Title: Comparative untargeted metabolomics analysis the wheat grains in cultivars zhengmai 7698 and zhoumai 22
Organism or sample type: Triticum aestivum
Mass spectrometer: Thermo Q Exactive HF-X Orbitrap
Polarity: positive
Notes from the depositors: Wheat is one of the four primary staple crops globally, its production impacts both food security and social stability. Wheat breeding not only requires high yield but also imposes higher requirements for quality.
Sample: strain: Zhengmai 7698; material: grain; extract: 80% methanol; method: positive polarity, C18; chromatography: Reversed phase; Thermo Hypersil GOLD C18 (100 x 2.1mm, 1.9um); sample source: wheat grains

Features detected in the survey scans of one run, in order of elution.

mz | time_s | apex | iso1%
195.174 | 560 | 5.0e6 | -
238.253 | 560 | 3.5e6 | -
128.107 | 560 | 2.5e7 | -
147.117 | 560 | 2.3e7 | -
133.101 | 560 | 2.3e7 | 17
189.164 | 560 | 2.2e7 | -
238.216 | 560 | 2.2e7 | 26
119.086 | 560 | 2.1e7 | -
263.230 | 560 | 1.6e7 | -
1277.902 | 560 | 1.4e7 | 66
168.138 | 560 | 1.3e7 | -
465.297 | 560 | 4.0e6 | -
645.477 | 560 | 3.5e6 | -
265.243 | 561 | 2.5e7 | -
196.170 | 561 | 2.4e7 | -
149.132 | 561 | 2.3e7 | -
165.164 | 561 | 1.4e7 | -
407.275 | 561 | 9.9e6 | -
500.190 | 561 | 5.4e6 | -
319.222 | 561 | 4.7e6 | -
131.085 | 561 | 3.7e6 | -
116.986 | 561 | 2.3e7 | -
114.092 | 561 | 1.7e7 | -
459.248 | 561 | 1.2e7 | -
165.127 | 561 | 1.1e7 | -
219.211 | 561 | 1.1e7 | -
151.148 | 561 | 1.0e7 | -
221.190 | 561 | 1.0e7 | -
627.494 | 561 | 9.3e6 | -
336.221 | 561 | 6.9e6 | -
546.903 | 561 | 6.0e6 | 65
196.206 | 561 | 4.6e6 | -
205.195 | 561 | 3.7e6 | -
491.276 | 561 | 3.7e6 | -
123.117 | 561 | 2.2e7 | -
121.101 | 561 | 2.0e7 | -
105.070 | 561 | 1.7e7 | -
303.232 | 561 | 1.6e7 | -
586.309 | 561 | 1.3e7 | 29
137.132 | 561 | 1.1e7 | -
151.112 | 561 | 9.4e6 | -
177.164 | 561 | 8.5e6 | -
140.107 | 561 | 5.8e6 | -
922.728 | 561 | 5.3e6 | -
117.070 | 561 | 4.6e6 | -
318.210 | 562 | 2.0e7 | 23
411.362 | 562 | 1.9e7 | 32
318.219 | 562 | 1.7e7 | -
550.390 | 562 | 1.1e7 | 51
570.504 | 562 | 7.7e6 | 42
580.292 | 562 | 6.1e6 | -
211.189 | 562 | 4.8e6 | -
438.220 | 562 | 4.6e6 | -
654.296 | 562 | 4.1e6 | -
488.363 | 562 | 3.9e6 | -
193.159 | 562 | 1.6e7 | -
262.253 | 562 | 1.5e7 | -
167.143 | 562 | 1.1e7 | -
203.180 | 562 | 9.9e6 | -
109.065 | 562 | 9.5e6 | -
221.226 | 562 | 8.0e6 | -
137.096 | 562 | 7.8e6 | -
107.086 | 562 | 6.8e6 | -
621.238 | 562 | 6.6e6 | -
115.054 | 562 | 5.1e6 | -
164.151 | 562 | 4.3e6 | -
293.267 | 562 | 4.1e6 | -
197.173 | 562 | 3.8e6 | -
657.496 | 562 | 3.7e6 | -
161.132 | 562 | 2.6e7 | -
133.101 | 562 | 2.0e7 | -
182.154 | 562 | 1.7e7 | -
181.159 | 562 | 1.3e7 | -
111.081 | 562 | 7.9e6 | -
286.271 | 562 | 7.5e6 | -
139.112 | 562 | 7.5e6 | -
190.167 | 562 | 4.0e6 | -
226.217 | 562 | 3.9e6 | -
576.507 | 563 | 1.6e7 | 29
586.416 | 563 | 1.3e7 | -
350.235 | 563 | 1.3e7 | 32
615.498 | 563 | 1.2e7 | -
541.334 | 563 | 9.2e6 | -
303.210 | 563 | 7.8e6 | -
479.214 | 563 | 6.0e6 | -
628.497 | 563 | 5.0e6 | -
793.497 | 563 | 3.5e6 | -
689.226 | 563 | 3.4e6 | -
432.203 | 563 | 1.7e7 | -
368.208 | 563 | 6.9e6 | -
125.096 | 563 | 6.5e6 | -
303.150 | 563 | 4.2e6 | -
501.195 | 563 | 4.0e6 | -
182.191 | 563 | 3.6e6 | -
109.101 | 564 | 2.3e7 | -
348.238 | 564 | 1.9e7 | -
302.335 | 564 | 9.8e6 | -
280.297 | 564 | 8.2e6 | -
247.233 | 564 | 6.7e6 | -
300.240 | 564 | 6.4e6 | -
263.215 | 564 | 4.8e6 | -
520.265 | 564 | 4.7e6 | -
251.236 | 564 | 4.3e6 | -
769.498 | 564 | 4.3e6 | -
457.232 | 564 | 1.4e7 | 20
547.519 | 564 | 1.3e7 | 40
718.532 | 564 | 1.0e7 | -
782.501 | 564 | 5.9e6 | -
120.089 | 564 | 3.7e6 | -
433.344 | 565 | 8.1e6 | 38
303.650 | 565 | 5.1e6 | -
300.849 | 565 | 4.8e6 | -
302.271 | 566 | 2.2e7 | -
782.636 | 566 | 7.8e6 | -
469.365 | 566 | 5.5e6 | -
280.229 | 566 | 4.8e6 | -
476.376 | 566 | 4.7e6 | -
497.287 | 566 | 3.5e6 | -
336.747 | 567 | 1.2e7 | 41
760.486 | 567 | 1.0e7 | 47
1013.600 | 567 | 5.7e6 | 63
445.120 | 567 | 4.7e6 | 40
443.351 | 567 | 4.6e6 | -
504.306 | 567 | 4.4e6 | -
633.470 | 567 | 4.1e6 | -
596.435 | 567 | 3.7e6 | -
463.318 | 567 | 3.3e6 | -
319.194 | 568 | 8.0e6 | 24
598.416 | 568 | 5.4e6 | -
449.303 | 568 | 5.0e6 | -
399.248 | 568 | 4.3e6 | -
529.206 | 568 | 4.1e6 | -
393.230 | 568 | 3.8e6 | -
445.253 | 568 | 2.5e7 | 30
499.128 | 568 | 2.4e7 | 43
317.206 | 568 | 1.6e7 | -
372.310 | 568 | 1.4e7 | 20
280.249 | 568 | 1.4e7 | -
351.221 | 568 | 1.3e7 | -
469.081 | 568 | 1.3e7 | 40
465.334 | 568 | 1.2e7 | 28
459.170 | 568 | 1.1e7 | 26
378.333 | 568 | 7.4e6 | 34
374.257 | 568 | 6.9e6 | 60
367.284 | 568 | 6.2e6 | -
461.218 | 568 | 6.2e6 | -
363.287 | 568 | 5.8e6 | -
295.224 | 568 | 5.6e6 | -
587.900 | 568 | 5.2e6 | 60
349.283 | 568 | 5.0e6 | -
671.455 | 568 | 5.0e6 | 54
677.472 | 568 | 4.3e6 | -
1104.757 | 568 | 4.2e6 | 85
317.179 | 569 | 2.5e7 | 24
301.214 | 569 | 1.9e7 | -
391.183 | 569 | 1.4e7 | 21
279.232 | 569 | 1.2e7 | -
423.259 | 569 | 7.2e6 | 33
349.205 | 569 | 6.8e6 | -
767.539 | 569 | 4.5e6 | -
273.180 | 569 | 4.3e6 | -
521.140 | 569 | 3.8e6 | -
597.412 | 569 | 1.1e7 | -
405.334 | 569 | 9.3e6 | 34
393.240 | 569 | 4.8e6 | -
385.165 | 569 | 4.1e6 | -
469.329 | 569 | 3.6e6 | -
299.189 | 569 | 3.5e6 | -
377.302 | 570 | 8.9e6 | -
782.483 | 570 | 8.0e6 | -
474.378 | 570 | 6.9e6 | -
331.215 | 570 | 5.3e6 | -
256.079 | 570 | 5.0e6 | -
820.524 | 570 | 4.7e6 | -
804.462 | 570 | 4.5e6 | -
427.316 | 570 | 4.5e6 | -
377.134 | 570 | 3.8e6 | -
507.224 | 570 | 3.4e6 | -
655.490 | 570 | 1.8e7 | 36
411.263 | 570 | 7.9e6 | 69
613.407 | 570 | 7.0e6 | 34
643.527 | 570 | 4.8e6 | -
203.053 | 570 | 3.7e6 | -
467.350 | 570 | 3.6e6 | -
294.939 | 570 | 3.4e6 | -
768.550 | 570 | 3.3e6 | -
808.572 | 571 | 2.4e7 | -
322.271 | 571 | 1.6e7 | 21
766.535 | 571 | 1.0e7 | -
163.013 | 571 | 9.1e6 | -
141.031 | 571 | 8.7e6 | -
629.475 | 571 | 6.1e6 | 42
300.290 | 571 | 4.2e6 | -
587.548 | 571 | 3.5e6 | -
107.066 | 572 | 1.9e7 | -
480.308 | 572 | 1.9e7 | 24
797.549 | 572 | 1.2e7 | 30
781.554 | 572 | 9.2e6 | -
183.063 | 572 | 6.1e6 | -
790.558 | 572 | 5.1e6 | -
782.677 | 572 | 4.4e6 | -
215.125 | 572 | 4.1e6 | -
963.691 | 572 | 4.0e6 | -
791.481 | 572 | 3.9e6 | -
850.554 | 572 | 3.7e6 | -
498.901 | 572 | 3.7e6 | -
689.495 | 572 | 3.4e6 | -
136.004 | 572 | 3.3e6 | -
133.035 | 572 | 1.3e7 | 18
524.272 | 572 | 7.2e6 | -
111.021 | 572 | 4.7e6 | -
812.541 | 572 | 4.3e6 | 55
963.717 | 572 | 4.2e6 | -
1025.571 | 572 | 4.0e6 | 68
403.282 | 572 | 3.7e6 | -
165.061 | 572 | 3.3e6 | -
181.038 | 573 | 8.9e6 | -
220.935 | 573 | 7.9e6 | -
979.574 | 573 | 6.6e6 | 41
167.023 | 573 | 5.1e6 | -
485.264 | 573 | 4.1e6 | -
529.251 | 573 | 8.0e6 | 35
339.289 | 573 | 5.1e6 | -
419.313 | 573 | 4.8e6 | -
107.067 | 574 | 1.5e7 | -
107.178 | 574 | 8.1e6 | -
507.269 | 574 | 8.0e6 | 29
612.325 | 574 | 6.8e6 | 32
491.290 | 574 | 5.1e6 | -
280.655 | 574 | 3.7e6 | -
963.508 | 574 | 3.5e6 | -
865.532 | 574 | 3.4e6 | -
276.652 | 574 | 1.7e7 | 21
1458.932 | 574 | 1.3e7 | 86
619.520 | 574 | 1.1e7 | -
259.245 | 574 | 8.4e6 | -
1299.885 | 574 | 8.3e6 | 57
737.952 | 574 | 7.3e6 | 41
963.485 | 574 | 5.0e6 | 52
421.328 | 574 | 4.9e6 | -
661.436 | 574 | 4.2e6 | 80
761.555 | 574 | 3.6e6 | 48
1013.653 | 575 | 2.2e7 | 57
722.283 | 575 | 1.2e7 | 43
534.295 | 575 | 1.1e7 | 31
283.660 | 575 | 9.3e6 | 38
790.270 | 575 | 6.5e6 | -
716.266 | 575 | 5.9e6 | -
564.314 | 575 | 4.5e6 | -
125.000 | 575 | 4.4e6 | -
518.822 | 575 | 3.4e6 | -
284.676 | 575 | 3.3e6 | -
654.296 | 576 | 2.2e7 | 30
478.329 | 576 | 1.9e7 | -
104.107 | 576 | 1.8e7 | -
602.274 | 576 | 1.5e7 | -
526.304 | 576 | 1.2e7 | 42
557.501 | 576 | 8.8e6 | -
437.205 | 576 | 7.2e6 | -
1081.641 | 576 | 7.0e6 | 74
658.428 | 576 | 4.8e6 | 50
1255.915 | 576 | 4.8e6 | 81
1017.688 | 576 | 4.0e6 | -
576.280 | 576 | 3.4e6 | -
401.266 | 576 | 2.6e7 | 27
765.988 | 576 | 8.2e6 | 52
402.298 | 577 | 8.0e6 | -
395.275 | 577 | 2.6e7 | 51
279.242 | 577 | 1.4e7 | -
256.049 | 577 | 1.2e7 | -
256.008 | 577 | 1.1e7 | -
522.903 | 577 | 1.1e7 | -
388.291 | 577 | 7.9e6 | -
479.332 | 577 | 5.8e6 | -
326.236 | 577 | 5.7e6 | -
262.271 | 577 | 5.6e6 | -
738.455 | 577 | 5.4e6 | -
278.003 | 577 | 4.9e6 | -
603.277 | 577 | 4.5e6 | -
186.186 | 577 | 4.2e6 | -
534.480 | 577 | 4.1e6 | -
346.233 | 578 | 2.0e7 | -
221.585 | 578 | 1.4e7 | -
617.915 | 578 | 8.4e6 | 45
294.220 | 578 | 7.5e6 | -
254.248 | 578 | 6.4e6 | -
858.258 | 578 | 4.9e6 | -
297.290 | 578 | 4.2e6 | -
530.493 | 578 | 1.4e7 | 80
275.237 | 578 | 1.3e7 | 37
288.289 | 578 | 9.6e6 | -
356.264 | 578 | 7.5e6 | -
850.728 | 578 | 4.3e6 | -
523.405 | 579 | 7.4e6 | -
319.272 | 579 | 6.5e6 | -
536.523 | 579 | 5.5e6 | -
274.274 | 579 | 5.1e6 | -
387.286 | 579 | 4.2e6 | -
497.365 | 579 | 4.0e6 | -
772.549 | 579 | 3.8e6 | -
633.454 | 579 | 3.7e6 | -
674.438 | 579 | 3.6e6 | -
812.615 | 579 | 3.6e6 | -
402.865 | 579 | 1.9e7 | 64
408.203 | 579 | 1.0e7 | 38
358.226 | 579 | 7.0e6 | -
440.375 | 579 | 5.7e6 | -
300.964 | 579 | 5.3e6 | -
1196.874 | 579 | 5.2e6 | -
257.343 | 579 | 5.0e6 | -
347.236 | 579 | 4.0e6 | -
362.339 | 579 | 6.7e6 | -
257.361 | 579 | 6.6e6 | -
255.172 | 579 | 6.4e6 | -
116.107 | 579 | 4.1e6 | -
685.435 | 579 | 3.5e6 | -
608.522 | 580 | 1.6e7 | 38
427.303 | 580 | 1.5e7 | 27
376.318 | 580 | 7.4e6 | -
301.075 | 580 | 5.4e6 | -
538.390 | 580 | 4.1e6 | -
476.190 | 580 | 4.1e6 | -
279.233 | 581 | 1.1e7 | -
279.231 | 581 | 1.1e7 | -
301.214 | 581 | 6.1e6 | -
103.007 | 581 | 4.9e6 | -
495.308 | 581 | 3.5e6 | -
323.196 | 581 | 1.3e7 | 26
283.660 | 581 | 4.2e6 | -
482.799 | 581 | 4.0e6 | -
960.593 | 581 | 3.9e6 | 65
385.178 | 581 | 3.6e6 | -
782.654 | 582 | 6.7e6 | -
782.500 | 582 | 4.7e6 | -
518.367 | 582 | 3.9e6 | -
744.553 | 582 | 2.0e7 | 42
756.553 | 582 | 1.1e7 | 39
197.079 | 582 | 5.5e6 | -
267.156 | 582 | 5.1e6 | -
215.125 | 582 | 4.3e6 | -
531.386 | 582 | 4.1e6 | -
817.543 | 582 | 3.8e6 | 61
185.042 | 582 | 3.6e6 | -
490.287 | 583 | 2.6e7 | 64
107.064 | 583 | 2.0e7 | -
958.645 | 583 | 1.3e7 | -
600.507 | 583 | 1.3e7 | 25
107.176 | 583 | 1.2e7 | -
1031.588 | 583 | 1.2e7 | 54
413.324 | 583 | 9.3e6 | 26
746.567 | 583 | 6.5e6 | 53
1025.571 | 583 | 5.3e6 | 58
482.298 | 583 | 5.0e6 | -
782.636 | 583 | 4.6e6 | -
485.360 | 583 | 4.4e6 | -
107.287 | 583 | 4.0e6 | -
430.914 | 583 | 8.7e6 | -
979.574 | 583 | 6.0e6 | 52
356.909 | 583 | 3.8e6 | -
881.569 | 583 | 3.6e6 | -
165.061 | 583 | 3.4e6 | -
543.325 | 583 | 3.4e6 | -
158.964 | 584 | 1.2e7 | -
457.349 | 584 | 1.0e7 | -
397.292 | 584 | 6.8e6 | -
745.477 | 584 | 6.7e6 | 36
411.263 | 584 | 5.0e6 | 81
368.425 | 584 | 4.1e6 | -
325.271 | 584 | 3.8e6 | -
566.889 | 584 | 3.4e6 | -
872.538 | 585 | 2.4e7 | 50
326.305 | 585 | 1.6e7 | 23
288.922 | 585 | 1.6e7 | -
874.552 | 585 | 1.1e7 | -
163.013 | 585 | 9.2e6 | -
220.935 | 585 | 8.1e6 | -
181.038 | 585 | 7.6e6 | -
959.649 | 585 | 7.6e6 | 38
587.548 | 585 | 4.6e6 | -
133.003 | 585 | 4.6e6 | -
479.313 | 585 | 4.5e6 | -
463.318 | 585 | 4.4e6 | -
294.939 | 585 | 4.3e6 | -
780.550 | 585 | 1.7e7 | 44
766.535 | 585 | 7.1e6 | 47
851.549 | 585 | 6.6e6 | 47
643.527 | 585 | 6.1e6 | 53
545.402 | 585 | 6.0e6 | -
791.480 | 585 | 5.0e6 | -
653.475 | 585 | 4.9e6 | 48
933.714 | 585 | 4.8e6 | -
256.079 | 585 | 4.7e6 | -
760.486 | 585 | 3.8e6 | -
569.381 | 585 | 3.7e6 | -
591.496 | 586 | 1.9e7 | 37
617.267 | 586 | 1.8e7 | 30
429.373 | 586 | 1.7e7 | 32
393.297 | 586 | 8.8e6 | 25
369.297 | 586 | 7.7e6 | 26
868.531 | 586 | 7.6e6 | 44
